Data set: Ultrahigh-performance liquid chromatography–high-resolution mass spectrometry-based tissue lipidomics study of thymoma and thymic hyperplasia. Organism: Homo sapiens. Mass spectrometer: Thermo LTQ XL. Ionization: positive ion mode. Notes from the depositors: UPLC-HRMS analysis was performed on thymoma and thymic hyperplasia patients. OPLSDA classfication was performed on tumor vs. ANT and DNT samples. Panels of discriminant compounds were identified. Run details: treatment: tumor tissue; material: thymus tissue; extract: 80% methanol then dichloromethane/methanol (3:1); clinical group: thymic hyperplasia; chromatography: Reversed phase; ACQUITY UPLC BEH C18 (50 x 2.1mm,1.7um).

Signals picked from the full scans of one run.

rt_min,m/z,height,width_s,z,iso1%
0.87,530.346,3.9e4,6,1,21
0.87,322.295,2.7e4,7,-,-
0.87,576.331,1.9e4,6,-,-
0.87,600.466,1.7e4,7,-,-
0.87,464.128,1.5e4,6,-,-
0.87,392.257,1.4e4,6,-,-
0.87,485.288,1.2e4,5,-,-
0.87,523.243,1.2e4,5,-,-
0.87,567.384,1.1e4,5,-,-
0.87,452.383,9.0e3,10,-,-
0.87,656.488,8.8e3,5,-,-
0.87,330.351,6.0e3,6,-,-
0.87,186.149,5.9e3,7,-,-
0.87,115.086,5.6e3,12,-,-
0.87,408.335,5.4e3,6,-,-
0.89,481.155,2.6e4,7,-,-
0.89,370.295,2.1e4,6,-,-
0.89,654.330,1.9e4,6,1,56
0.89,726.564,1.8e4,4,1,38
0.89,350.290,1.7e4,6,-,-
0.89,658.508,1.3e4,8,-,-
0.89,501.345,1.2e4,6,2,50
0.89,410.047,9.1e3,6,-,-
0.89,545.370,8.2e3,8,2,80
0.89,702.535,7.7e3,7,-,-
0.89,384.365,7.6e3,28,-,-
0.89,411.056,7.3e3,7,-,-
0.89,412.043,7.1e3,5,-,-
0.89,310.347,5.2e3,8,-,-
0.89,632.560,5.0e3,4,-,-
0.89,523.861,4.5e3,5,-,-
0.90,278.248,5.4e4,7,1,11
0.90,468.389,4.2e4,7,1,22
0.90,512.414,3.3e4,6,1,20
0.90,103.122,2.5e4,10,-,-
0.90,556.440,1.9e4,8,-,-
0.90,720.501,1.6e4,7,1,35
0.90,674.461,1.4e4,6,1,42
0.90,852.577,1.3e4,8,1,41
0.90,526.409,1.0e4,6,-,-
0.90,789.666,9.4e3,11,1,70
0.90,593.597,9.4e3,4,-,-
0.90,344.316,8.8e3,6,-,-
0.90,896.604,8.6e3,8,-,-
0.90,295.275,8.6e3,5,-,-
0.90,390.276,8.5e3,5,-,-
0.90,457.435,7.5e3,10,-,-
0.90,692.413,6.6e3,6,-,-
0.90,415.389,6.4e3,13,-,-
0.90,675.673,6.2e3,8,-,-
0.90,966.238,5.8e3,11,-,-
0.90,344.352,5.4e3,5,-,-
0.90,588.422,5.1e3,8,-,-
0.92,424.363,4.8e4,6,1,22
0.92,397.378,3.5e4,6,1,19
0.92,116.143,3.4e4,24,-,-
0.92,326.306,2.8e4,8,-,-
0.92,570.456,2.0e4,7,1,34
0.92,808.554,1.6e4,8,1,45
0.92,399.394,1.5e4,7,-,-
0.92,328.357,1.3e4,7,-,-
0.92,764.526,1.3e4,8,1,35
0.92,312.326,1.2e4,8,-,-
0.92,585.428,1.0e4,6,1,55
0.92,676.474,1.0e4,9,1,57
0.92,599.408,6.5e3,14,-,-
0.92,875.576,5.1e3,8,-,-
0.92,353.352,4.5e3,6,-,-
0.93,374.303,4.4e4,8,-,-
0.93,522.354,3.8e4,7,1,43
0.93,526.430,3.5e4,6,1,22
0.93,412.378,1.9e4,36,-,-
0.93,581.397,1.7e4,9,1,47
0.93,614.482,1.6e4,7,1,42
0.93,299.306,1.2e4,5,-,-
0.93,314.269,1.1e4,8,-,-
0.93,632.447,8.2e3,9,-,-
0.93,479.331,8.1e3,6,-,-
0.93,113.107,7.8e3,25,-,-
0.93,228.233,6.3e3,7,-,-
0.93,801.866,5.5e3,8,-,-
0.93,594.374,4.5e3,8,-,-
0.95,232.206,4.4e4,6,-,-
0.95,254.248,3.6e4,7,-,-
0.95,364.342,1.4e4,5,-,-
0.95,480.307,1.1e4,7,-,-
0.95,446.419,1.1e4,7,-,-
0.95,420.153,7.0e3,4,-,-
0.95,166.087,6.9e3,8,-,-
0.95,242.248,6.8e3,9,-,-
0.95,508.435,6.4e3,4,-,-
0.95,488.393,6.4e3,34,-,-
0.95,403.127,6.1e3,5,-,-
0.95,816.537,5.8e3,7,3,87
0.95,501.332,5.7e3,4,-,-
0.95,772.512,4.4e3,9,-,-
0.96,482.404,4.9e4,6,1,18
0.96,490.458,4.2e4,6,1,20
0.96,485.359,2.8e4,6,1,24
0.96,384.357,2.1e4,22,-,-
